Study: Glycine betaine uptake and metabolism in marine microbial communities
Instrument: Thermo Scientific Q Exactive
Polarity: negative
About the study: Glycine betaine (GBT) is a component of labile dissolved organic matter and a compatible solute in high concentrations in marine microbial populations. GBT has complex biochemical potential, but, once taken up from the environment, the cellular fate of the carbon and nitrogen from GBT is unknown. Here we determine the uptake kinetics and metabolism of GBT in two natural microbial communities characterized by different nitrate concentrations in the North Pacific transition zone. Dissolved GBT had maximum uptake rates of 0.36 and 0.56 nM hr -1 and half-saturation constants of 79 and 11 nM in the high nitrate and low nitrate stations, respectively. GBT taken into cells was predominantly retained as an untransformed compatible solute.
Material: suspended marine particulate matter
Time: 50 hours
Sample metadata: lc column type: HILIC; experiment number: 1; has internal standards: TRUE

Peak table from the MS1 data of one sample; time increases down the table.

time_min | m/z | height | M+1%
8.01 | 346.872 | 2.4e5 | -
8.01 | 125.899 | 1.9e5 | -
8.01 | 116.070 | 1.6e5 | -
8.01 | 96.976 | 1.3e5 | -
8.03 | 61.003 | 4.3e5 | -
8.03 | 157.011 | 1.1e5 | -
8.04 | 123.901 | 3.1e5 | -
8.04 | 60.957 | 3.1e5 | -
8.06 | 348.870 | 2.4e5 | -
8.06 | 141.000 | 1.1e5 | -
8.07 | 267.074 | 1.3e5 | -
8.09 | 82.040 | 5.2e5 | -
8.09 | 82.029 | 3.4e5 | -
8.09 | 105.045 | 3.1e5 | -
8.09 | 111.055 | 2.9e5 | -
8.09 | 124.050 | 2.7e5 | -
8.09 | 213.783 | 2.7e5 | -
8.09 | 227.907 | 2.0e5 | -
8.09 | 137.035 | 9.9e4 | -
8.10 | 215.781 | 2.4e5 | -
8.10 | 216.780 | 2.3e5 | -
8.10 | 99.019 | 2.0e5 | -
8.10 | 60.980 | 1.8e5 | -
8.10 | 97.039 | 1.3e5 | -
8.12 | 227.201 | 1.1e5 | -
8.12 | 218.778 | 8.3e4 | -
8.13 | 61.016 | 9.4e5 | -
8.13 | 214.783 | 3.0e5 | -
8.13 | 138.874 | 2.4e5 | -
8.13 | 92.049 | 1.3e5 | -
8.13 | 89.023 | 1.2e5 | -
8.15 | 60.870 | 6.7e5 | -
8.15 | 136.050 | 3.6e5 | -
8.15 | 163.062 | 3.3e5 | -
8.15 | 131.035 | 2.8e5 | -
8.15 | 122.035 | 2.2e5 | -
8.15 | 95.024 | 2.0e5 | -
8.15 | 110.035 | 1.8e5 | -
8.15 | 74.023 | 1.6e5 | -
8.15 | 212.785 | 1.5e5 | -
8.15 | 213.073 | 1.5e5 | -
8.15 | 72.008 | 1.4e5 | -
8.16 | 176.825 | 1.5e5 | -
8.16 | 187.097 | 8.7e4 | -
8.18 | 171.830 | 5.9e5 | -
8.18 | 121.051 | 3.1e5 | -
8.18 | 215.128 | 1.8e5 | -
8.19 | 167.836 | 8.2e5 | -
8.19 | 136.876 | 1.9e5 | -
8.19 | 87.019 | 1.1e5 | -
8.21 | 172.829 | 8.4e5 | -
8.21 | 165.018 | 2.9e5 | -
8.21 | 146.045 | 1.2e5 | -
8.22 | 168.835 | 9.5e5 | -
8.22 | 293.176 | 2.6e5 | -
8.22 | 173.828 | 1.4e5 | -
8.24 | 193.050 | 1.0e5 | -
8.25 | 174.828 | 3.9e5 | -
8.27 | 208.061 | 2.3e5 | -
8.27 | 159.904 | 1.7e5 | -
8.27 | 268.801 | 1.3e5 | -
8.29 | 135.894 | 4.1e5 | -
8.29 | 132.899 | 1.7e5 | -
8.29 | 74.961 | 1.4e5 | -
8.29 | 162.842 | 7.5e4 | -
8.30 | 208.934 | 4.3e5 | -
8.30 | 182.929 | 1.7e5 | -
8.30 | 137.939 | 1.1e5 | -
8.30 | 130.995 | 7.4e4 | -
8.32 | 164.034 | 2.8e5 | -
8.32 | 188.092 | 1.8e5 | -
8.32 | 162.066 | 1.3e5 | -
8.32 | 242.103 | 1.0e5 | -
8.32 | 164.838 | 9.2e4 | -
8.33 | 132.867 | 9.0e5 | -
8.33 | 155.910 | 6.7e5 | -
8.33 | 157.907 | 5.1e5 | -
8.33 | 210.931 | 1.9e5 | -
8.33 | 150.886 | 1.5e5 | -
8.33 | 107.024 | 1.3e5 | -
8.33 | 330.919 | 8.2e4 | -
8.35 | 173.828 | 1.3e5 | -
8.36 | 61.005 | 2.2e5 | -
8.36 | 61.998 | 1.5e5 | -
8.36 | 128.998 | 1.0e5 | -
8.38 | 151.025 | 1.4e5 | -
8.38 | 169.097 | 1.1e5 | -
8.41 | 60.870 | 5.6e5 | -
8.41 | 130.040 | 4.5e5 | -
8.41 | 131.035 | 4.4e5 | -
8.41 | 171.067 | 4.3e5 | -
8.41 | 134.035 | 2.9e5 | -
8.41 | 157.051 | 2.9e5 | -
8.41 | 148.051 | 2.8e5 | -
8.41 | 198.078 | 1.7e5 | -
8.41 | 173.082 | 1.2e5 | -
8.43 | 100.984 | 7.8e4 | -
8.45 | 61.027 | 2.6e5 | -
8.45 | 227.904 | 1.8e5 | -
8.45 | 152.883 | 1.5e5 | -
8.45 | 138.066 | 1.1e5 | -
8.45 | 348.869 | 9.5e4 | -
8.46 | 137.891 | 1.6e5 | -
8.46 | 212.948 | 1.5e5 | -
8.46 | 141.000 | 7.9e4 | -
8.49 | 60.983 | 8.0e5 | -
8.52 | 231.123 | 8.9e4 | -
8.52 | 193.050 | 8.8e4 | -
8.59 | 157.011 | 5.8e4 | -
8.60 | 132.056 | 7.8e5 | -
8.60 | 120.056 | 3.3e5 | -
8.60 | 92.024 | 3.1e5 | -
8.60 | 189.077 | 1.2e5 | -
8.60 | 227.902 | 1.2e5 | -
8.60 | 199.170 | 1.1e5 | -
8.60 | 137.939 | 9.9e4 | -
8.60 | 256.059 | 8.1e4 | -
8.62 | 131.035 | 3.5e5 | -
8.62 | 118.040 | 2.6e5 | -
8.62 | 159.067 | 2.3e5 | -
8.62 | 239.106 | 8.2e4 | -
8.63 | 61.998 | 1.1e5 | -
8.65 | 60.967 | 9.5e5 | -
8.65 | 107.035 | 3.5e5 | -
8.65 | 61.017 | 2.9e5 | -
8.65 | 286.912 | 1.2e5 | -
8.65 | 146.035 | 8.1e4 | -
8.65 | 125.899 | 5.3e4 | -
8.66 | 60.870 | 3.3e5 | -
8.66 | 96.959 | 1.6e5 | -
8.66 | 60.957 | 1.5e5 | -
8.66 | 102.055 | 8.5e4 | -
8.66 | 157.005 | 5.8e4 | -
8.68 | 65.013 | 3.9e5 | -
8.68 | 81.045 | 1.3e5 | -
8.68 | 60.973 | 9.8e4 | -
8.68 | 128.034 | 6.2e4 | -
8.71 | 132.867 | 9.4e5 | -
8.71 | 65.997 | 1.8e5 | -
8.71 | 111.055 | 1.5e5 | -
8.71 | 108.019 | 9.9e4 | -
8.73 | 150.041 | 3.4e5 | -
8.73 | 246.057 | 3.2e5 | -
8.73 | 96.921 | 2.5e5 | -
8.73 | 136.012 | 1.9e5 | -
8.73 | 61.027 | 1.7e5 | -
8.73 | 191.013 | 1.6e5 | -
8.73 | 186.018 | 7.3e4 | -
8.73 | 346.891 | 6.1e4 | -
8.74 | 156.997 | 2.0e5 | -
8.74 | 61.037 | 7.6e4 | -
8.76 | 189.015 | 4.2e5 | -
8.76 | 201.113 | 1.5e5 | -
8.76 | 248.053 | 1.5e5 | -
8.76 | 213.073 | 8.4e4 | -
8.81 | 125.034 | 1.1e5 | -
8.81 | 138.066 | 9.0e4 | -
8.81 | 96.055 | 4.7e4 | -
8.81 | 214.944 | 4.7e4 | -
8.82 | 134.864 | 6.1e5 | -
8.82 | 112.998 | 2.6e5 | -
8.84 | 156.042 | 6.4e4 | -
8.85 | 61.001 | 4.8e5 | -
8.85 | 232.924 | 9.8e4 | -
8.85 | 101.023 | 5.9e4 | -
8.87 | 311.169 | 4.9e4 | -
8.89 | 193.050 | 6.5e4 | -
8.90 | 60.870 | 3.3e5 | -
8.90 | 284.268 | 6.9e4 | -
8.93 | 160.062 | 6.0e4 | -
8.93 | 111.926 | 4.7e4 | -
8.95 | 60.983 | 5.1e5 | -
8.95 | 99.969 | 4.7e4 | -
8.96 | 210.059 | 7.2e4 | -
8.96 | 318.911 | 6.1e4 | -
8.98 | 61.036 | 1.2e5 | -
9.00 | 126.902 | 1.2e5 | -
9.00 | 92.049 | 6.5e4 | -
9.00 | 180.859 | 4.1e4 | -
9.01 | 172.062 | 9.9e4 | -
9.01 | 162.066 | 8.0e4 | -
9.01 | 133.059 | 5.2e4 | -
9.03 | 92.024 | 3.0e5 | -
9.03 | 122.035 | 1.6e5 | -
9.03 | 84.019 | 6.7e4 | -
9.03 | 133.040 | 5.8e4 | -
9.03 | 96.056 | 5.7e4 | -
9.04 | 60.983 | 4.9e5 | -
9.04 | 65.013 | 2.2e5 | -
9.04 | 175.062 | 1.2e5 | -
9.04 | 96.976 | 1.2e5 | -
9.04 | 61.003 | 9.0e4 | -
9.04 | 108.019 | 8.2e4 | -
9.04 | 173.046 | 6.8e4 | -
9.04 | 96.008 | 6.6e4 | -
9.04 | 121.040 | 6.1e4 | -
9.04 | 97.039 | 6.1e4 | -
9.04 | 74.961 | 5.4e4 | -
9.04 | 164.838 | 4.2e4 | -
9.06 | 152.995 | 9.4e5 | 5
